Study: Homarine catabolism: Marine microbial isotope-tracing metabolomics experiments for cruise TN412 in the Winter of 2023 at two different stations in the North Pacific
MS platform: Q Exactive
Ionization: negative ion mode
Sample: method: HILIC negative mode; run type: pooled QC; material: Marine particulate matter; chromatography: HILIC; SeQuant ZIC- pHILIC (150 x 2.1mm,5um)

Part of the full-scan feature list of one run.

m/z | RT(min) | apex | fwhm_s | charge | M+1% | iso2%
93.018 | 21.80 | 2.2e4 | 12 | - | - | -
100.985 | 21.82 | 1.1e5 | 62 | - | - | -
72.008 | 21.82 | 4.5e4 | 52 | - | - | -
67.029 | 21.82 | 3.4e4 | 20 | - | - | -
61.027 | 21.83 | 6.3e4 | 16 | - | - | -
122.035 | 21.86 | 1.0e5 | 9 | - | - | -
131.035 | 21.86 | 9.7e4 | 21 | - | - | -
61.027 | 21.86 | 6.2e4 | 17 | - | - | -
186.078 | 21.86 | 5.0e4 | 7 | - | - | -
112.998 | 21.86 | 2.6e4 | 8 | - | - | -
137.940 | 21.88 | 2.4e5 | 157 | - | - | -
159.067 | 21.88 | 7.0e4 | 24 | - | - | -
115.003 | 21.88 | 3.5e4 | 14 | - | - | -
192.963 | 21.88 | 3.3e4 | 14 | - | - | -
181.958 | 21.88 | 2.7e4 | 9 | - | - | -
152.046 | 21.91 | 4.4e4 | 24 | - | - | -
135.055 | 21.91 | 2.5e4 | 18 | - | - | -
91.039 | 21.91 | 2.2e4 | 9 | - | - | -
134.071 | 21.91 | 2.0e4 | 7 | - | - | -
109.941 | 21.93 | 7.2e4 | 80 | - | - | -
186.933 | 21.93 | 5.3e4 | 25 | - | - | -
107.024 | 21.94 | 9.4e4 | 20 | - | - | -
138.066 | 21.94 | 6.4e4 | 23 | - | - | -
161.046 | 21.94 | 4.6e4 | 16 | - | - | -
61.009 | 21.94 | 4.3e4 | 15 | - | - | -
160.051 | 21.94 | 3.7e4 | 35 | - | - | -
94.029 | 21.94 | 3.6e4 | 40 | - | - | -
95.979 | 21.94 | 3.5e4 | 54 | - | - | -
111.055 | 21.96 | 6.3e4 | 14 | - | - | -
212.017 | 21.96 | 4.2e4 | 138 | - | - | -
191.975 | 21.96 | 3.1e4 | 17 | - | - | -
150.959 | 21.96 | 3.0e4 | 5 | - | - | -
123.855 | 21.96 | 1.8e4 | 18 | - | - | -
148.051 | 21.97 | 1.6e5 | 20 | - | - | -
192.972 | 21.97 | 2.0e4 | 6 | - | - | -
69.008 | 21.99 | 4.4e4 | 27 | - | - | -
212.132 | 21.99 | 4.1e4 | 166 | - | - | -
98.035 | 21.99 | 3.0e4 | 10 | - | - | -
99.044 | 21.99 | 2.7e4 | 6 | - | - | -
127.050 | 21.99 | 2.6e4 | 28 | - | - | -
113.060 | 21.99 | 2.1e4 | 6 | - | - | -
108.019 | 22.01 | 7.3e4 | 22 | - | - | -
138.030 | 22.01 | 3.3e4 | 9 | - | - | -
84.019 | 22.01 | 3.2e4 | 20 | - | - | -
145.051 | 22.02 | 1.3e5 | 31 | - | - | -
82.040 | 22.02 | 8.9e4 | 20 | - | - | -
150.066 | 22.02 | 7.3e4 | 19 | - | - | -
113.035 | 22.02 | 5.8e4 | 12 | - | - | -
149.046 | 22.02 | 4.6e4 | 29 | - | - | -
164.046 | 22.02 | 3.4e4 | 16 | - | - | -
133.040 | 22.02 | 3.4e4 | 12 | - | - | -
173.083 | 22.02 | 3.1e4 | 11 | - | - | -
123.019 | 22.02 | 3.0e4 | 13 | - | - | -
66.008 | 22.05 | 8.7e4 | 26 | - | - | -
116.024 | 22.05 | 3.8e4 | 12 | - | - | -
116.959 | 22.05 | 2.7e4 | 19 | - | - | -
182.955 | 22.05 | 2.3e4 | 11 | - | - | -
121.040 | 22.07 | 6.2e4 | 18 | - | - | -
108.056 | 22.07 | 2.9e4 | 7 | - | - | -
213.074 | 22.09 | 1.2e5 | 8 | - | - | -
140.046 | 22.09 | 4.5e4 | 9 | - | - | -
189.078 | 22.09 | 3.9e4 | 45 | - | - | -
100.039 | 22.09 | 3.2e4 | 27 | - | - | -
146.024 | 22.10 | 4.4e4 | 6 | - | - | -
194.952 | 22.10 | 3.0e4 | 9 | - | - | -
114.933 | 22.10 | 2.6e4 | 12 | - | - | -
122.035 | 22.12 | 1.5e5 | 15 | - | - | -
95.024 | 22.12 | 1.3e5 | 21 | - | - | -
125.035 | 22.12 | 7.5e4 | 20 | - | - | -
148.112 | 22.12 | 4.4e4 | 70 | - | - | -
202.073 | 22.12 | 3.5e4 | 7 | - | - | -
129.030 | 22.12 | 2.2e4 | 8 | - | - | -
61.027 | 22.15 | 6.3e4 | 31 | - | - | -
78.958 | 22.16 | 2.9e4 | 21 | - | - | -
237.124 | 22.18 | 3.4e4 | 7 | - | - | -
133.032 | 22.18 | 2.1e4 | 6 | - | - | -
61.017 | 22.20 | 1.2e5 | 11 | - | - | -
151.039 | 22.20 | 4.4e4 | 49 | - | - | -
143.071 | 22.20 | 2.8e4 | 9 | - | - | -
166.957 | 22.21 | 3.7e4 | 15 | - | - | -
111.936 | 22.21 | 3.4e4 | 33 | - | - | -
146.071 | 22.21 | 2.4e4 | 10 | - | - | -
122.035 | 22.23 | 9.7e4 | 12 | - | - | -
194.906 | 22.23 | 3.2e4 | 33 | - | - | -
134.984 | 22.23 | 3.1e4 | 36 | - | - | -
203.929 | 22.24 | 2.6e4 | 9 | - | - | -
157.011 | 22.26 | 3.7e4 | 108 | - | - | -
163.062 | 22.28 | 8.6e4 | 19 | - | - | -
144.056 | 22.28 | 4.4e4 | 23 | - | - | -
166.061 | 22.28 | 2.1e4 | 6 | - | - | -
119.024 | 22.29 | 4.6e4 | 20 | - | - | -
87.019 | 22.29 | 3.3e4 | 32 | - | - | -
118.941 | 22.29 | 2.9e4 | 12 | - | - | -
226.900 | 22.29 | 2.6e4 | 16 | - | - | -
141.001 | 22.32 | 9.0e4 | 12 | - | - | -
71.013 | 22.32 | 4.1e4 | 56 | - | - | -
188.939 | 22.32 | 3.1e4 | 6 | - | - | -
146.024 | 22.34 | 4.1e4 | 20 | - | - | -
123.895 | 22.34 | 2.8e4 | 9 | - | - | -
161.046 | 22.34 | 2.6e4 | 12 | - | - | -
304.921 | 22.34 | 2.4e4 | 6 | - | - | -
337.907 | 22.34 | 2.2e4 | 10 | - | - | -
61.001 | 22.35 | 2.6e5 | 9 | - | - | -
211.278 | 22.37 | 3.6e4 | 79 | - | - | -
134.960 | 22.37 | 3.3e4 | 27 | - | - | -
237.124 | 22.37 | 3.1e4 | 12 | - | - | -
149.962 | 22.37 | 2.2e4 | 9 | - | - | -
147.067 | 22.39 | 4.9e4 | 43 | - | - | -
194.906 | 22.39 | 4.0e4 | 11 | - | - | -
199.170 | 22.39 | 3.1e4 | 9 | - | - | -
182.955 | 22.39 | 2.3e4 | 10 | - | - | -
72.008 | 22.40 | 4.3e4 | 22 | - | - | -
100.039 | 22.40 | 2.7e4 | 22 | - | - | -
112.039 | 22.40 | 2.5e4 | 6 | - | - | -
99.925 | 22.43 | 2.9e4 | 22 | - | - | -
61.027 | 22.45 | 6.3e4 | 16 | - | - | -
112.998 | 22.45 | 2.8e4 | 6 | - | - | -
115.039 | 22.48 | 9.0e4 | 36 | - | - | -
142.962 | 22.48 | 4.3e4 | 108 | - | - | -
61.008 | 22.48 | 4.2e4 | 22 | - | - | -
166.957 | 22.48 | 3.7e4 | 24 | - | - | -
61.002 | 22.51 | 1.1e5 | 8 | - | - | -
123.891 | 22.51 | 2.4e4 | 9 | - | - | -
80.011 | 22.51 | 1.9e4 | 9 | - | - | -
200.911 | 22.53 | 3.5e4 | 21 | - | - | -
212.876 | 22.54 | 3.3e4 | 38 | - | - | -
199.170 | 22.54 | 3.1e4 | 7 | - | - | -
133.032 | 22.54 | 2.0e4 | 8 | - | - | -
214.934 | 22.56 | 5.8e4 | 47 | - | - | -
226.899 | 22.56 | 2.7e4 | 13 | - | - | -
272.924 | 22.62 | 3.7e4 | 16 | - | - | -
338.896 | 22.64 | 2.5e4 | 9 | - | - | -
61.017 | 22.65 | 8.0e4 | 10 | - | - | -
141.001 | 22.67 | 8.0e4 | 54 | - | - | -
139.937 | 22.67 | 2.9e4 | 23 | - | - | -
194.952 | 22.67 | 2.5e4 | 16 | - | - | -
61.002 | 22.69 | 1.8e5 | 4 | - | - | -
61.005 | 22.69 | 4.4e4 | 9 | - | - | -
96.976 | 22.69 | 2.3e4 | 8 | - | - | -
122.035 | 22.72 | 1.7e5 | 7 | - | - | -
95.024 | 22.72 | 1.4e5 | 7 | - | - | -
63.999 | 22.72 | 6.9e4 | 55 | - | - | -
71.013 | 22.72 | 3.7e4 | 8 | - | - | -
91.039 | 22.72 | 2.5e4 | 8 | - | - | -
80.011 | 22.72 | 2.4e4 | 11 | - | - | -
61.036 | 22.73 | 6.4e4 | 12 | - | - | -
146.024 | 22.73 | 4.0e4 | 12 | - | - | -
184.062 | 22.73 | 1.9e4 | 9 | - | - | -
149.962 | 22.75 | 5.0e4 | 19 | - | - | -
98.966 | 22.75 | 3.4e4 | 14 | - | - | -
116.959 | 22.75 | 2.7e4 | 28 | - | - | -
120.056 | 22.77 | 1.4e5 | 16 | - | - | -
61.027 | 22.77 | 5.4e4 | 18 | - | - | -
111.936 | 22.77 | 4.8e4 | 29 | - | - | -
192.972 | 22.77 | 4.2e4 | 12 | - | - | -
199.170 | 22.77 | 3.5e4 | 48 | - | - | -
122.035 | 22.78 | 1.7e5 | 4 | - | - | -
100.039 | 22.78 | 4.1e4 | 11 | - | - | -
226.897 | 22.78 | 2.5e4 | 14 | - | - | -
256.911 | 22.78 | 2.4e4 | 12 | - | - | -
118.008 | 22.80 | 7.3e4 | 125 | - | - | -
185.083 | 22.80 | 2.1e4 | 6 | - | - | -
212.950 | 22.81 | 3.9e4 | 56 | - | - | -
172.062 | 22.81 | 3.6e4 | 12 | - | - | -
113.023 | 22.81 | 2.7e4 | 14 | - | - | -
148.961 | 22.83 | 1.6e5 | 81 | - | - | -
61.017 | 22.83 | 8.0e4 | 13 | - | - | -
198.955 | 22.83 | 6.1e4 | 30 | - | - | -
61.017 | 22.84 | 1.3e5 | 10 | - | - | -
178.062 | 22.84 | 4.4e4 | 9 | - | - | -
191.975 | 22.84 | 2.9e4 | 22 | - | - | -
201.078 | 22.84 | 2.8e4 | 8 | - | - | -
250.948 | 22.86 | 3.7e4 | 64 | - | - | -
136.051 | 22.88 | 2.6e5 | 14 | - | - | -
148.051 | 22.88 | 2.4e5 | 15 | - | - | -
82.029 | 22.88 | 2.4e5 | 14 | - | - | -
145.051 | 22.88 | 2.1e5 | 14 | - | - | -
105.045 | 22.88 | 2.1e5 | 14 | - | - | -
95.024 | 22.88 | 2.0e5 | 9 | - | - | -
134.035 | 22.88 | 1.8e5 | 15 | - | - | -
66.008 | 22.88 | 1.8e5 | 5 | - | - | -
107.024 | 22.88 | 1.8e5 | 11 | - | - | -
163.062 | 22.88 | 1.6e5 | 16 | - | - | -
81.045 | 22.88 | 1.6e5 | 14 | - | - | -
110.035 | 22.88 | 1.5e5 | 14 | - | - | -
150.066 | 22.88 | 1.5e5 | 11 | - | - | -
125.035 | 22.88 | 1.4e5 | 6 | - | - | -
65.997 | 22.88 | 1.4e5 | 14 | - | - | -
108.019 | 22.88 | 1.4e5 | 13 | - | - | -
121.051 | 22.88 | 1.4e5 | 16 | - | - | -
121.040 | 22.88 | 1.3e5 | 8 | - | - | -
130.040 | 22.88 | 1.3e5 | 14 | - | - | -
93.008 | 22.88 | 1.2e5 | 9 | - | - | -
124.051 | 22.88 | 1.1e5 | 13 | - | - | -
123.055 | 22.88 | 1.1e5 | 16 | - | - | -
118.040 | 22.88 | 1.1e5 | 16 | - | - | -
90.009 | 22.88 | 9.8e4 | 9 | - | - | -
137.035 | 22.88 | 9.7e4 | 13 | - | - | -
175.062 | 22.88 | 9.6e4 | 14 | - | - | -
149.046 | 22.88 | 9.4e4 | 10 | - | - | -
119.024 | 22.88 | 9.0e4 | 8 | - | - | -
140.046 | 22.88 | 8.9e4 | 6 | - | - | -
159.067 | 22.88 | 8.7e4 | 14 | - | - | -
162.067 | 22.88 | 8.6e4 | 7 | - | - | -
138.066 | 22.88 | 8.3e4 | 5 | - | - | -
147.067 | 22.88 | 7.6e4 | 15 | - | - | -
152.046 | 22.88 | 7.4e4 | 9 | - | - | -
161.046 | 22.88 | 7.0e4 | 11 | - | - | -
171.067 | 22.88 | 6.9e4 | 18 | - | - | -
123.019 | 22.88 | 6.7e4 | 11 | - | - | -
150.030 | 22.88 | 6.6e4 | 10 | - | - | -
120.019 | 22.88 | 6.5e4 | 5 | - | - | -
146.035 | 22.88 | 6.3e4 | 9 | - | - | -
164.046 | 22.88 | 5.9e4 | 13 | - | - | -
116.024 | 22.88 | 5.7e4 | 15 | - | - | -
187.062 | 22.88 | 5.6e4 | 30 | - | - | -
135.055 | 22.88 | 5.5e4 | 11 | - | - | -
138.030 | 22.88 | 5.5e4 | 9 | - | - | -
174.067 | 22.88 | 5.3e4 | 6 | - | - | -
94.004 | 22.88 | 4.9e4 | 14 | - | - | -
137.046 | 22.88 | 4.8e4 | 9 | - | - | -
139.050 | 22.88 | 4.8e4 | 21 | - | - | -
173.046 | 22.88 | 4.7e4 | 13 | - | - | -
202.073 | 22.88 | 4.5e4 | 7 | - | - | -
100.003 | 22.88 | 4.3e4 | 9 | - | - | -
186.078 | 22.88 | 4.3e4 | 10 | - | - | -
134.071 | 22.88 | 4.2e4 | 7 | - | - | -
193.073 | 22.88 | 4.1e4 | 9 | - | - | -
96.056 | 22.88 | 3.9e4 | 14 | - | - | -
191.057 | 22.88 | 3.9e4 | 12 | - | - | -
154.061 | 22.88 | 3.2e4 | 8 | - | - | -
61.009 | 22.88 | 2.9e4 | 10 | - | - | -
190.073 | 22.88 | 2.8e4 | 6 | - | - | -
188.057 | 22.88 | 2.3e4 | 10 | - | - | -
61.001 | 22.89 | 1.6e5 | 5 | - | - | -
82.040 | 22.89 | 1.2e5 | 7 | - | - | -
131.035 | 22.89 | 1.2e5 | 13 | - | - | -
133.051 | 22.89 | 1.1e5 | 12 | - | - | -
157.051 | 22.89 | 8.0e4 | 17 | - | - | -
189.078 | 22.89 | 7.8e4 | 9 | - | - | -
166.062 | 22.89 | 6.0e4 | 7 | - | - | -
144.056 | 22.89 | 5.6e4 | 13 | - | - | -
133.040 | 22.89 | 4.8e4 | 9 | - | - | -
177.078 | 22.89 | 4.5e4 | 36 | - | - | -
179.057 | 22.89 | 4.1e4 | 10 | - | - | -
160.051 | 22.89 | 4.1e4 | 15 | - | - | -
146.071 | 22.89 | 4.1e4 | 17 | - | - | -
110.024 | 22.89 | 3.9e4 | 18 | - | - | -
87.019 | 22.89 | 3.5e4 | 28 | - | - | -
158.908 | 22.89 | 2.8e4 | 10 | - | - | -
149.035 | 22.89 | 2.6e4 | 5 | - | - | -
176.941 | 22.89 | 2.1e4 | 9 | - | - | -
115.003 | 22.91 | 3.4e4 | 12 | - | - | -
61.027 | 22.92 | 6.0e4 | 34 | - | - | -
93.017 | 22.92 | 3.9e4 | 14 | - | - | -
154.959 | 22.94 | 7.0e4 | 30 | - | - | -
118.941 | 22.95 | 2.0e5 | 6 | - | - | -
122.967 | 22.95 | 1.8e5 | 3 | - | - | -
188.939 | 22.95 | 1.4e5 | 9 | - | - | -
117.928 | 22.95 | 1.1e5 | 8 | - | - | -
194.905 | 22.95 | 7.0e4 | 6 | - | - | -
99.925 | 22.95 | 6.6e4 | 6 | - | - | -
181.958 | 22.95 | 3.7e4 | 12 | - | - | -
237.124 | 22.95 | 3.3e4 | 35 | - | - | -
112.998 | 22.95 | 3.3e4 | 14 | - | - | -
211.278 | 22.95 | 2.7e4 | 10 | - | - | -
157.909 | 22.95 | 2.6e4 | 10 | - | - | -
212.876 | 22.95 | 2.5e4 | 18 | - | - | -
160.909 | 22.97 | 3.3e4 | 21 | - | - | -
61.004 | 22.99 | 5.5e4 | 12 | - | - | -
156.908 | 23.00 | 8.3e4 | 24 | - | - | -
168.960 | 23.00 | 6.6e4 | 63 | - | - | -
192.972 | 23.00 | 4.3e4 | 35 | - | - | -
283.630 | 23.00 | 3.6e4 | 61 | - | - | -
143.070 | 23.02 | 3.9e4 | 61 | - | - | -
82.960 | 23.02 | 2.9e4 | 16 | - | - | -
136.948 | 23.02 | 2.0e4 | 6 | - | - | -
78.918 | 23.03 | 4.2e4 | 38 | - | - | -
148.112 | 23.03 | 3.5e4 | 45 | - | - | -
203.928 | 23.03 | 2.0e4 | 8 | - | - | -
346.877 | 23.07 | 1.9e4 | 9 | - | - | -
208.950 | 23.08 | 2.5e4 | 12 | - | - | -
122.035 | 23.10 | 1.2e5 | 11 | - | - | -
115.003 | 23.10 | 2.5e4 | 15 | - | - | -
158.016 | 23.11 | 2.7e4 | 10 | - | - | -
61.001 | 23.14 | 2.5e5 | 25 | - | - | -
80.011 | 23.14 | 4.3e4 | 11 | - | - | -
214.080 | 23.16 | 1.4e5 | 86 | - | - | -
113.060 | 23.16 | 3.0e4 | 6 | - | - | -
215.010 | 23.16 | 2.2e4 | 9 | - | - | -
190.974 | 23.18 | 7.9e4 | 31 | - | - | -
256.947 | 23.18 | 6.9e4 | 19 | - | - | -
95.979 | 23.18 | 3.0e4 | 23 | - | - | -
136.949 | 23.19 | 2.6e4 | 22 | - | - | -
128.034 | 23.19 | 1.6e4 | 5 | - | - | -
141.965 | 23.21 | 4.5e4 | 70 | - | - | -
212.134 | 23.21 | 3.4e4 | 6 | - | - | -
212.950 | 23.21 | 2.7e4 | 12 | - | - | -
148.961 | 23.22 | 2.0e5 | 29 | - | - | -
152.983 | 23.22 | 1.3e5 | 88 | - | - | -
134.981 | 23.22 | 9.7e4 | 64 | - | - | -
206.952 | 23.22 | 8.2e4 | 31 | - | - | -
188.954 | 23.22 | 6.8e4 | 14 | - | - | -
272.924 | 23.22 | 5.0e4 | 37 | - | - | -
210.974 | 23.22 | 2.5e4 | 7 | - | - | -
123.884 | 23.22 | 2.2e4 | 8 | - | - | -
134.972 | 23.24 | 4.2e4 | 21 | - | - | -
61.009 | 23.24 | 3.5e4 | 11 | - | - | -
211.278 | 23.24 | 2.7e4 | 9 | - | - | -
226.896 | 23.24 | 2.6e4 | 9 | - | - | -
228.069 | 23.24 | 2.2e4 | 9 | - | - | -
146.024 | 23.25 | 3.7e4 | 24 | - | - | -
346.877 | 23.25 | 2.4e4 | 9 | - | - | -
96.969 | 23.27 | 1.2e5 | 17 | - | - | -
322.919 | 23.27 | 4.9e4 | 29 | - | - | -
312.902 | 23.27 | 3.3e4 | 9 | - | - | -
192.963 | 23.29 | 4.2e4 | 61 | - | - | -
239.923 | 23.29 | 4.0e4 | 9 | - | - | -
82.960 | 23.29 | 3.5e4 | 13 | - | - | -
76.990 | 23.30 | 1.5e5 | 167 | - | - | -
134.981 | 23.30 | 8.8e4 | 20 | - | - | -
174.974 | 23.30 | 5.5e4 | 22 | - | - | -
98.966 | 23.30 | 3.1e4 | 27 | - | - | -
79.029 | 23.32 | 2.6e4 | 8 | - | - | -
172.976 | 23.33 | 1.4e5 | 191 | - | - | -
228.932 | 23.33 | 4.4e4 | 7 | - | - | -
150.959 | 23.33 | 3.2e4 | 22 | - | - | -
257.921 | 23.33 | 2.3e4 | 7 | - | - | -
238.949 | 23.35 | 8.2e4 | 61 | 1 | 23 | -
177.041 | 23.35 | 3.1e4 | 6 | - | - | -
188.057 | 23.35 | 2.9e4 | 8 | - | - | -
137.035 | 23.37 | 1.3e5 | 12 | - | - | -
280.906 | 23.37 | 6.7e4 | 34 | - | - | -
134.071 | 23.37 | 3.3e4 | 7 | - | - | -
256.911 | 23.38 | 5.6e4 | 25 | - | - | -
174.965 | 23.38 | 4.2e4 | 23 | - | - | -
265.910 | 23.38 | 3.1e4 | 11 | - | - | -
119.024 | 23.40 | 8.1e4 | 8 | - | - | -
191.975 | 23.40 | 3.9e4 | 29 | - | - | -
154.972 | 23.41 | 2.9e4 | 10 | - | - | -
240.946 | 23.41 | 2.8e4 | 12 | - | - | -
213.074 | 23.43 | 1.4e5 | 4 | - | - | -
78.958 | 23.43 | 4.9e4 | 38 | - | - | -
103.039 | 23.43 | 2.7e4 | 20 | - | - | -
75.993 | 23.44 | 1.5e5 | 80 | - | - | -
132.019 | 23.44 | 3.1e4 | 8 | - | - | -
191.093 | 23.44 | 2.2e4 | 12 | - | - | -
169.098 | 23.46 | 5.6e4 | 19 | - | - | -
116.959 | 23.46 | 3.1e4 | 8 | - | - | -
159.030 | 23.46 | 2.5e4 | 7 | - | - | -
115.050 | 23.49 | 3.3e4 | 5 | - | - | -
338.896 | 23.49 | 2.2e4 | 11 | - | - | -
96.969 | 23.51 | 1.1e5 | 36 | - | - | -
61.027 | 23.51 | 6.5e4 | 34 | - | - | -
198.078 | 23.51 | 2.4e4 | 6 | - | - | -
139.050 | 23.52 | 8.9e4 | 13 | - | - | -
91.039 | 23.52 | 2.7e4 | 7 | - | - | -
110.035 | 23.54 | 1.5e5 | 17 | - | - | -
98.966 | 23.55 | 2.2e4 | 10 | - | - | -
90.009 | 23.57 | 1.0e5 | 22 | - | - | -
248.922 | 23.57 | 4.5e4 | 20 | - | - | -
143.071 | 23.57 | 3.1e4 | 9 | - | - | -
113.035 | 23.59 | 1.5e5 | 20 | - | - | -
304.921 | 23.59 | 4.6e4 | 25 | - | - | -
82.960 | 23.59 | 3.7e4 | 12 | - | - | -
164.082 | 23.59 | 3.7e4 | 23 | - | - | -
107.049 | 23.59 | 2.8e4 | 10 | - | - | -
247.912 | 23.60 | 6.0e4 | 18 | - | - | -
370.893 | 23.60 | 3.3e4 | 7 | - | - | -
99.008 | 23.60 | 2.3e4 | 6 | - | - | -
61.004 | 23.63 | 5.5e4 | 16 | - | - | -
99.925 | 23.63 | 2.7e4 | 14 | - | - | -
120.056 | 23.65 | 2.3e5 | 20 | - | - | -
395.861 | 23.65 | 5.0e4 | 8 | - | - | -
280.898 | 23.65 | 4.1e4 | 16 | - | - | -
123.030 | 23.65 | 4.1e4 | 8 | - | - | -
213.074 | 23.66 | 1.2e5 | 11 | - | - | -
292.906 | 23.66 | 8.3e4 | 13 | - | - | -
157.011 | 23.66 | 4.7e4 | 79 | - | - | -
123.880 | 23.66 | 2.8e4 | 5 | - | - | -
301.905 | 23.66 | 2.8e4 | 8 | - | - | -
309.894 | 23.66 | 2.8e4 | 6 | - | - | -
112.998 | 23.66 | 2.4e4 | 22 | - | - | -
342.879 | 23.68 | 4.6e4 | 12 | - | - | -
146.024 | 23.68 | 4.1e4 | 23 | - | - | -
200.057 | 23.68 | 3.3e4 | 14 | - | - | -
88.039 | 23.68 | 3.0e4 | 11 | - | - | -
412.850 | 23.68 | 2.6e4 | 10 | - | - | -
108.019 | 23.70 | 2.4e5 | 15 | - | - | -
119.024 | 23.70 | 2.0e5 | 11 | - | - | -
181.958 | 23.70 | 4.0e4 | 28 | - | - | -
407.869 | 23.70 | 3.6e4 | 7 | - | - | -
168.077 | 23.70 | 2.7e4 | 7 | - | - | -
115.075 | 23.71 | 2.4e5 | 511 | - | - | -
259.920 | 23.71 | 7.2e4 | 13 | - | - | -
448.844 | 23.71 | 3.5e4 | 8 | - | - | -
434.843 | 23.71 | 3.4e4 | 16 | - | - | -
206.068 | 23.71 | 3.2e4 | 9 | - | - | -
332.901 | 23.71 | 2.8e4 | 9 | - | - | -
293.406 | 23.73 | 3.4e4 | 12 | - | - | -
